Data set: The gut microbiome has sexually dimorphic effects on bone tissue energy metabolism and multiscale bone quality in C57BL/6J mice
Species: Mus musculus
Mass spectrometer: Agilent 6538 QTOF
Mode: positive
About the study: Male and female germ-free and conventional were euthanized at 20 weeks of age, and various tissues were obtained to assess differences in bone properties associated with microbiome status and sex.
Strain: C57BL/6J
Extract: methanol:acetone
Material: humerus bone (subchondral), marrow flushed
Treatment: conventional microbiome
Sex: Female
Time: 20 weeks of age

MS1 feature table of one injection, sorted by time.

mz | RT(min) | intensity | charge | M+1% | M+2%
242.922 | 0.16 | 3.0e3 | - | - | -
212.140 | 0.18 | 9.5e3 | - | - | -
132.984 | 0.18 | 9.4e3 | - | - | -
184.977 | 0.18 | 7.2e3 | - | - | -
634.865 | 0.18 | 7.1e3 | - | - | -
770.841 | 0.18 | 5.4e3 | - | - | -
256.957 | 0.18 | 5.0e3 | - | - | -
123.135 | 0.18 | 4.6e3 | - | - | -
217.041 | 0.18 | 3.3e3 | - | - | -
216.918 | 0.18 | 3.2e3 | - | - | -
289.119 | 0.18 | 3.2e3 | - | - | -
389.243 | 0.18 | 2.0e3 | - | - | -
498.891 | 0.21 | 9.2e3 | - | - | -
838.824 | 0.21 | 5.0e3 | - | - | -
131.959 | 0.21 | 4.7e3 | - | - | -
152.115 | 0.21 | 3.1e3 | - | - | -
974.801 | 0.21 | 2.9e3 | - | - | -
200.950 | 0.21 | 2.3e3 | - | - | -
101.114 | 0.21 | 2.1e3 | - | - | -
245.127 | 0.21 | 1.7e3 | - | - | -
437.183 | 0.21 | 1.6e3 | - | - | -
702.850 | 0.23 | 6.6e3 | - | - | -
135.102 | 0.23 | 2.9e3 | - | - | -
104.104 | 0.23 | 1.8e3 | - | - | -
162.992 | 0.25 | 9.3e3 | - | - | -
226.152 | 0.25 | 8.1e3 | - | - | -
243.936 | 0.25 | 3.7e3 | - | - | -
162.008 | 0.25 | 2.8e3 | - | - | -
189.010 | 0.25 | 2.4e3 | - | - | -
147.087 | 0.25 | 2.4e3 | - | - | -
447.894 | 0.25 | 2.2e3 | - | - | -
167.152 | 0.25 | 2.0e3 | - | - | -
133.980 | 0.25 | 1.5e3 | - | - | -
176.025 | 0.28 | 1.9e3 | - | - | -
124.148 | 0.28 | 1.8e3 | - | - | -
226.210 | 0.28 | 1.7e3 | - | - | -
315.082 | 0.28 | 1.4e3 | - | - | -
566.880 | 0.30 | 8.3e3 | - | - | -
298.965 | 0.30 | 4.6e3 | - | - | -
906.810 | 0.30 | 3.7e3 | - | - | -
583.873 | 0.30 | 1.8e3 | - | - | -
719.843 | 0.30 | 1.7e3 | - | - | -
178.154 | 0.30 | 1.4e3 | - | - | -
274.058 | 0.32 | 2.8e3 | - | - | -
123.154 | 0.32 | 2.6e3 | - | - | -
1042.786 | 0.32 | 2.0e3 | - | - | -
296.289 | 0.32 | 2.0e3 | - | - | -
315.181 | 0.32 | 1.5e3 | - | - | -
122.172 | 0.32 | 1.2e3 | - | - | -
198.125 | 0.34 | 3.4e3 | - | - | -
128.140 | 0.34 | 2.3e3 | - | - | -
355.141 | 0.34 | 1.7e3 | - | - | -
217.097 | 0.37 | 7.8e3 | - | - | -
227.158 | 0.37 | 2.3e3 | - | - | -
288.150 | 0.37 | 2.1e3 | - | - | -
203.061 | 0.37 | 1.3e3 | - | - | -
120.983 | 0.39 | 5.4e3 | - | - | -
175.030 | 0.39 | 4.9e3 | - | - | -
130.155 | 0.39 | 4.2e3 | - | - | -
134.016 | 0.39 | 4.2e3 | - | - | -
268.958 | 0.39 | 3.6e3 | - | - | -
188.026 | 0.39 | 3.1e3 | - | - | -
162.012 | 0.39 | 2.5e3 | - | - | -
262.129 | 0.39 | 2.1e3 | - | - | -
133.956 | 0.39 | 2.0e3 | - | - | -
203.026 | 0.39 | 1.8e3 | - | - | -
118.120 | 0.41 | 7.0e3 | - | - | -
107.965 | 0.41 | 5.3e3 | - | - | -
107.070 | 0.41 | 4.1e3 | - | - | -
106.062 | 0.41 | 3.3e3 | - | - | -
104.958 | 0.41 | 2.8e3 | - | - | -
289.155 | 0.41 | 2.4e3 | - | - | -
106.955 | 0.41 | 2.3e3 | - | - | -
317.116 | 0.41 | 1.7e3 | - | - | -
447.901 | 0.41 | 1.6e3 | - | - | -
437.190 | 0.41 | 1.4e3 | - | - | -
311.002 | 0.41 | 1.4e3 | - | - | -
676.873 | 0.43 | 1.4e3 | - | - | -
273.160 | 0.43 | 1.4e3 | - | - | -
134.093 | 0.46 | 8.7e3 | - | - | -
184.977 | 0.46 | 8.2e3 | - | - | -
298.022 | 0.46 | 2.4e3 | - | - | -
227.950 | 0.46 | 2.3e3 | - | - | -
120.078 | 0.46 | 1.7e3 | - | - | -
135.001 | 0.48 | 8.0e3 | - | - | -
204.058 | 0.48 | 3.1e3 | - | - | -
245.095 | 0.48 | 2.6e3 | - | - | -
160.031 | 0.48 | 2.5e3 | - | - | -
190.039 | 0.48 | 2.4e3 | - | - | -
331.204 | 0.48 | 2.2e3 | - | - | -
515.882 | 0.48 | 2.0e3 | - | - | -
312.033 | 0.48 | 1.9e3 | - | - | -
146.999 | 0.48 | 1.7e3 | - | - | -
162.047 | 0.50 | 5.4e3 | - | - | -
176.141 | 0.50 | 4.8e3 | - | - | -
161.013 | 0.50 | 4.0e3 | - | - | -
349.176 | 0.50 | 1.6e3 | - | - | -
113.105 | 0.50 | 1.6e3 | - | - | -
320.949 | 0.50 | 1.4e3 | - | - | -
121.086 | 0.53 | 6.5e3 | - | - | -
215.119 | 0.53 | 3.5e3 | - | - | -
162.012 | 0.53 | 2.9e3 | - | - | -
583.873 | 0.53 | 1.9e3 | - | - | -
162.996 | 0.55 | 9.3e3 | - | - | -
259.108 | 0.55 | 1.4e3 | - | - | -
164.139 | 0.57 | 4.1e3 | - | - | -
431.060 | 0.57 | 2.4e3 | - | - | -
126.969 | 0.57 | 1.6e3 | - | - | -
219.054 | 0.57 | 1.3e3 | - | - | -
217.103 | 0.59 | 8.7e3 | - | - | -
231.053 | 0.59 | 4.0e3 | - | - | -
213.007 | 0.59 | 2.6e3 | - | - | -
252.965 | 0.59 | 2.2e3 | - | - | -
227.027 | 0.59 | 2.1e3 | - | - | -
215.139 | 0.59 | 1.8e3 | - | - | -
315.187 | 0.59 | 1.7e3 | - | - | -
295.087 | 0.62 | 6.1e3 | - | - | -
305.154 | 0.62 | 4.8e3 | - | - | -
255.054 | 0.62 | 3.4e3 | - | - | -
291.116 | 0.62 | 3.2e3 | - | - | -
343.216 | 0.62 | 2.2e3 | - | - | -
366.956 | 0.62 | 1.9e3 | - | - | -
230.979 | 0.62 | 1.8e3 | - | - | -
317.116 | 0.62 | 1.8e3 | - | - | -
651.855 | 0.62 | 1.7e3 | - | - | -
311.923 | 0.62 | 1.6e3 | - | - | -
109.081 | 0.62 | 1.5e3 | - | - | -
231.058 | 0.64 | 3.5e3 | - | - | -
295.147 | 0.64 | 3.3e3 | - | - | -
319.145 | 0.66 | 2.8e3 | - | - | -
233.072 | 0.66 | 2.4e3 | - | - | -
165.009 | 0.66 | 2.0e3 | - | - | -
158.013 | 0.66 | 1.6e3 | - | - | -
120.078 | 0.66 | 1.5e3 | - | - | -
315.088 | 0.66 | 1.3e3 | - | - | -
241.039 | 0.68 | 1.6e3 | - | - | -
126.973 | 0.68 | 1.6e3 | - | - | -
319.219 | 0.68 | 1.3e3 | - | - | -
214.136 | 0.71 | 7.5e3 | - | - | -
176.062 | 0.71 | 4.5e3 | - | - | -
139.121 | 0.71 | 2.3e3 | - | - | -
226.215 | 0.71 | 1.9e3 | - | - | -
262.129 | 0.71 | 1.5e3 | - | - | -
213.144 | 0.71 | 1.5e3 | - | - | -
203.061 | 0.71 | 1.3e3 | - | - | -
192.155 | 0.73 | 2.2e3 | - | - | -
551.624 | 0.89 | 9.6e3 | - | - | -
553.251 | 0.89 | 5.3e3 | - | - | -
637.383 | 0.91 | 2.2e3 | - | - | -
226.100 | 1.57 | 8.8e3 | - | - | -
136.110 | 1.64 | 7.6e3 | - | - | -
581.363 | 1.66 | 8.8e3 | - | - | -
537.333 | 1.66 | 7.6e3 | - | - | -
704.511 | 1.73 | 9.5e3 | - | - | -
430.259 | 1.75 | 8.6e3 | - | - | -
279.078 | 1.80 | 6.4e3 | - | - | -
905.510 | 1.82 | 7.2e3 | - | - | -
130.155 | 1.82 | 6.1e3 | - | - | -
748.536 | 1.84 | 6.5e3 | - | - | -
819.467 | 1.86 | 7.0e3 | - | - | -
243.079 | 1.91 | 7.8e3 | - | - | -
560.497 | 1.91 | 7.3e3 | - | - | -
112.072 | 1.91 | 7.3e3 | - | - | -
240.149 | 1.93 | 9.5e3 | - | - | -
392.999 | 1.96 | 9.5e3 | - | - | -
371.011 | 1.96 | 9.4e3 | - | - | -
832.651 | 1.96 | 9.2e3 | - | - | -
834.669 | 1.96 | 8.9e3 | - | - | -
399.006 | 1.96 | 7.4e3 | - | - | -
277.100 | 1.96 | 7.1e3 | - | - | -
229.185 | 1.98 | 7.7e3 | - | - | -
264.075 | 2.02 | 9.6e3 | - | - | -
870.596 | 2.02 | 8.0e3 | - | - | -
398.978 | 2.02 | 7.8e3 | - | - | -
261.707 | 2.02 | 6.0e3 | - | - | -
286.971 | 2.05 | 9.0e3 | - | - | -
262.225 | 2.07 | 9.6e3 | - | - | -
124.163 | 2.07 | 7.4e3 | - | - | -
597.302 | 2.16 | 9.6e3 | - | - | -
306.231 | 2.16 | 9.6e3 | - | - | -
152.102 | 2.16 | 8.5e3 | - | - | -
303.959 | 2.16 | 8.4e3 | - | - | -
305.416 | 2.16 | 8.3e3 | - | - | -
560.497 | 2.18 | 7.5e3 | - | - | -
284.179 | 2.21 | 9.6e3 | - | - | -
214.197 | 2.23 | 7.8e3 | - | - | -
137.041 | 2.25 | 8.4e3 | - | - | -
226.100 | 2.27 | 7.5e3 | - | - | -
529.294 | 2.27 | 7.2e3 | - | - | -
371.943 | 2.30 | 9.8e3 | - | - | -
259.086 | 2.32 | 9.5e3 | - | - | -
379.188 | 2.32 | 6.4e3 | - | - | -
332.325 | 2.34 | 5.8e3 | - | - | -
340.387 | 2.39 | 9.3e3 | - | - | -
287.961 | 2.39 | 8.5e3 | - | - | -
464.885 | 2.43 | 7.6e3 | - | - | -
345.902 | 2.43 | 7.6e3 | - | - | -
396.904 | 2.43 | 6.0e3 | - | - | -
929.594 | 2.45 | 8.0e3 | - | - | -
175.952 | 2.45 | 7.6e3 | - | - | -
349.390 | 2.45 | 6.8e3 | - | - | -
104.371 | 2.45 | 5.5e3 | - | - | -
258.275 | 2.48 | 9.4e3 | - | - | -
617.850 | 2.48 | 5.9e3 | - | - | -
532.877 | 2.48 | 5.3e3 | - | - | -
104.342 | 2.50 | 6.5e3 | - | - | -
284.326 | 2.55 | 7.7e3 | - | - | -
600.860 | 2.55 | 5.6e3 | - | - | -
104.239 | 2.57 | 8.7e3 | - | - | -
507.300 | 2.59 | 8.4e3 | - | - | -
447.894 | 2.59 | 7.3e3 | - | - | -
104.257 | 2.61 | 8.0e3 | - | - | -
400.334 | 2.66 | 7.8e3 | - | - | -
162.109 | 2.66 | 6.1e3 | - | - | -
315.156 | 2.66 | 5.9e3 | - | - | -
449.021 | 2.68 | 9.3e3 | - | - | -
539.052 | 2.70 | 7.8e3 | - | - | -
423.999 | 2.73 | 5.7e3 | - | - | -
583.285 | 2.82 | 8.0e3 | - | - | -
1037.586 | 2.84 | 7.8e3 | - | - | -
269.083 | 2.84 | 7.7e3 | - | - | -
369.419 | 2.91 | 9.2e3 | - | - | -
282.271 | 2.93 | 5.2e3 | - | - | -
147.087 | 3.02 | 7.3e3 | - | - | -
217.097 | 3.05 | 8.7e3 | - | - | -
357.143 | 3.05 | 7.7e3 | - | - | -
627.308 | 3.05 | 7.6e3 | - | - | -
545.320 | 3.05 | 7.0e3 | - | - | -
379.188 | 3.05 | 6.3e3 | - | - | -
686.580 | 3.05 | 4.7e3 | - | - | -
459.270 | 3.09 | 5.9e3 | - | - | -
497.385 | 3.09 | 4.8e3 | - | - | -
221.035 | 3.11 | 8.1e3 | - | - | -
536.286 | 3.11 | 7.9e3 | - | - | -
212.997 | 3.11 | 7.2e3 | - | - | -
481.482 | 3.14 | 4.7e3 | - | - | -
481.543 | 3.14 | 4.6e3 | - | - | -
234.976 | 3.16 | 9.6e3 | - | - | -
430.382 | 3.18 | 4.4e3 | - | - | -
257.108 | 3.20 | 6.1e3 | - | - | -
198.125 | 3.20 | 5.6e3 | - | - | -
316.980 | 3.20 | 5.5e3 | - | - | -
372.238 | 3.20 | 4.6e3 | - | - | -
160.127 | 3.23 | 6.7e3 | - | - | -
315.156 | 3.23 | 4.5e3 | - | - | -
531.288 | 3.25 | 7.0e3 | - | - | -
104.958 | 3.25 | 5.5e3 | - | - | -
206.065 | 3.27 | 5.8e3 | - | - | -
582.302 | 3.29 | 9.5e3 | - | - | -
363.023 | 3.29 | 6.1e3 | - | - | -
243.936 | 3.32 | 4.6e3 | - | - | -
282.277 | 3.32 | 4.6e3 | - | - | -
243.019 | 3.34 | 7.1e3 | - | - | -
430.908 | 3.34 | 4.5e3 | - | - | -
558.301 | 3.36 | 9.1e3 | - | - | -
295.033 | 3.36 | 7.3e3 | - | - | -
107.965 | 3.36 | 6.3e3 | - | - | -
176.141 | 3.36 | 5.9e3 | - | - | -
609.244 | 3.39 | 8.0e3 | - | - | -
164.139 | 3.39 | 5.8e3 | - | - | -
363.016 | 3.41 | 6.6e3 | - | - | -
106.948 | 3.41 | 5.2e3 | - | - | -
270.975 | 3.43 | 7.6e3 | - | - | -
580.315 | 3.43 | 7.6e3 | - | - | -
122.923 | 3.43 | 6.0e3 | - | - | -
328.059 | 3.45 | 9.6e3 | - | - | -
142.119 | 3.45 | 7.7e3 | - | - | -
172.130 | 3.45 | 7.6e3 | - | - | -
430.382 | 3.45 | 4.6e3 | - | - | -
747.480 | 3.48 | 5.4e3 | - | - | -
114.088 | 3.48 | 4.5e3 | - | - | -
370.382 | 3.48 | 3.9e3 | - | - | -
106.062 | 3.50 | 4.6e3 | - | - | -
206.890 | 3.52 | 9.9e3 | - | - | -
107.070 | 3.52 | 6.4e3 | - | - | -
222.864 | 3.54 | 5.4e3 | - | - | -
272.787 | 3.54 | 4.1e3 | - | - | -
158.149 | 3.57 | 5.8e3 | - | - | -
270.792 | 3.57 | 3.3e3 | - | - | -
101.058 | 3.59 | 7.7e3 | - | - | -
627.265 | 3.59 | 5.8e3 | - | - | -
286.765 | 3.59 | 4.1e3 | - | - | -
288.765 | 3.61 | 6.3e3 | - | - | -
306.736 | 3.64 | 3.6e3 | - | - | -
430.685 | 3.64 | 3.2e3 | - | - | -
748.478 | 3.64 | 2.9e3 | - | - | -
1125.640 | 3.64 | 2.9e3 | - | - | -
242.077 | 3.66 | 4.7e3 | - | - | -
302.741 | 3.66 | 4.6e3 | - | - | -
446.658 | 3.66 | 2.5e3 | - | - | -
304.735 | 3.68 | 7.1e3 | - | - | -
588.284 | 3.68 | 4.6e3 | - | - | -
238.836 | 3.68 | 4.4e3 | - | - | -
246.780 | 3.68 | 4.2e3 | - | - | -
116.887 | 3.70 | 9.4e3 | - | - | -
104.676 | 3.73 | 5.7e3 | - | - | -
146.115 | 3.73 | 3.9e3 | - | - | -
170.850 | 3.73 | 3.3e3 | - | - | -
243.177 | 3.75 | 4.4e3 | - | - | -
725.499 | 3.75 | 2.9e3 | - | - | -
104.687 | 3.77 | 5.9e3 | - | - | -
104.712 | 3.77 | 5.3e3 | - | - | -
105.179 | 3.77 | 4.8e3 | - | - | -
105.193 | 3.77 | 3.6e3 | - | - | -
104.563 | 3.79 | 8.8e3 | - | - | -
254.810 | 3.79 | 6.8e3 | - | - | -
104.659 | 3.79 | 6.7e3 | - | - | -
104.644 | 3.79 | 6.4e3 | - | - | -
104.748 | 3.79 | 4.9e3 | - | - | -
240.834 | 3.79 | 3.9e3 | - | - | -
113.050 | 3.79 | 3.2e3 | - | - | -
256.807 | 3.82 | 5.3e3 | - | - | -
588.841 | 3.82 | 5.2e3 | - | - | -
104.773 | 3.82 | 4.0e3 | - | - | -
1169.667 | 3.82 | 3.9e3 | - | - | -
604.318 | 3.84 | 7.1e3 | - | - | -
602.328 | 3.84 | 5.7e3 | - | - | -
103.036 | 3.84 | 5.4e3 | - | - | -
586.354 | 3.84 | 5.4e3 | - | - | -
318.157 | 3.86 | 7.0e3 | - | - | -
229.149 | 3.89 | 9.9e3 | - | - | -
248.866 | 3.89 | 9.6e3 | - | - | -
264.839 | 3.89 | 8.8e3 | - | - | -
184.089 | 3.89 | 7.7e3 | - | - | -
697.292 | 3.89 | 5.0e3 | - | - | -
681.323 | 3.89 | 4.9e3 | - | - | -
266.840 | 3.89 | 4.6e3 | - | - | -
250.862 | 3.89 | 4.2e3 | - | - | -
687.263 | 3.89 | 3.2e3 | - | - | -
218.170 | 3.91 | 8.3e3 | - | - | -
124.152 | 3.95 | 4.7e3 | - | - | -
306.072 | 3.95 | 3.7e3 | - | - | -
104.958 | 3.95 | 3.1e3 | - | - | -
610.352 | 4.00 | 9.0e3 | 2 | 68 | -
304.116 | 4.00 | 6.5e3 | - | - | -
134.028 | 4.00 | 3.7e3 | - | - | -
626.324 | 4.02 | 9.6e3 | 2 | 82 | -
624.341 | 4.04 | 8.7e3 | 2 | 76 | -
390.912 | 4.07 | 8.1e3 | - | - | -
658.888 | 4.09 | 9.2e3 | - | - | -
464.015 | 4.09 | 8.2e3 | - | - | -
448.048 | 4.09 | 7.5e3 | - | - | -
426.064 | 4.09 | 7.2e3 | - | - | -
920.934 | 4.09 | 7.0e3 | - | - | -
700.878 | 4.09 | 5.8e3 | - | - | -
374.934 | 4.09 | 5.3e3 | - | - | -
497.921 | 4.11 | 9.2e3 | - | - | -
936.902 | 4.11 | 8.8e3 | - | - | -
511.893 | 4.11 | 8.4e3 | - | - | -
301.049 | 4.11 | 7.7e3 | - | - | -
805.885 | 4.11 | 7.0e3 | - | - | -
644.912 | 4.11 | 6.9e3 | - | - | -
604.959 | 4.11 | 6.9e3 | - | - | -
149.995 | 4.11 | 6.3e3 | - | - | -
952.884 | 4.11 | 6.3e3 | - | - | -
729.974 | 4.11 | 6.0e3 | - | - | -
137.106 | 4.13 | 9.5e3 | - | - | -
628.938 | 4.13 | 7.0e3 | - | - | -
350.920 | 4.16 | 8.7e3 | - | - | -
537.906 | 4.16 | 8.4e3 | - | - | -
553.881 | 4.16 | 6.1e3 | - | - | -
632.362 | 4.18 | 5.2e3 | - | - | -
648.343 | 4.20 | 9.9e3 | 2 | 75 | -
354.977 | 4.20 | 4.2e3 | - | - | -
390.906 | 4.23 | 8.6e3 | - | - | -
406.881 | 4.23 | 7.2e3 | - | - | -
646.352 | 4.25 | 8.3e3 | 2 | 85 | -
339.003 | 4.25 | 5.9e3 | - | - | -
176.062 | 4.25 | 4.7e3 | - | - | -
226.152 | 4.27 | 4.8e3 | - | - | -
420.012 | 4.32 | 5.6e3 | - | - | -
176.159 | 4.32 | 4.9e3 | - | - | -
400.939 | 4.34 | 8.3e3 | - | - | -
435.984 | 4.34 | 5.6e3 | - | - | -
481.948 | 4.34 | 5.5e3 | - | - | -
366.896 | 4.34 | 4.2e3 | - | - | -
416.910 | 4.36 | 6.7e3 | - | - | -
104.420 | 4.36 | 5.4e3 | - | - | -
662.366 | 4.38 | 8.9e3 | 2 | 82 | -
327.877 | 4.43 | 4.3e3 | - | - | -
660.380 | 4.45 | 5.8e3 | 2 | 77 | -
668.367 | 4.48 | 9.0e3 | 2 | 70 | -
321.928 | 4.48 | 8.2e3 | - | - | -
104.388 | 4.48 | 5.2e3 | - | - | -
753.558 | 4.50 | 6.2e3 | - | - | -
775.531 | 4.50 | 5.3e3 | - | - | -
107.070 | 4.50 | 4.8e3 | - | - | -
353.877 | 4.52 | 5.3e3 | - | - | -
853.483 | 4.52 | 4.8e3 | - | - | -
258.896 | 4.54 | 7.7e3 | - | - | -
789.511 | 4.54 | 5.5e3 | - | - | -
242.922 | 4.57 | 5.6e3 | - | - | -
692.873 | 4.59 | 9.2e3 | 2 | 66 | -
274.870 | 4.59 | 7.3e3 | - | - | -
803.468 | 4.59 | 5.2e3 | - | - | -
763.481 | 4.59 | 4.4e3 | - | - | -
104.335 | 4.61 | 8.2e3 | - | - | -
804.483 | 4.61 | 5.7e3 | - | - | -
106.112 | 4.63 | 9.4e3 | - | - | -
104.342 | 4.63 | 8.1e3 | - | - | -
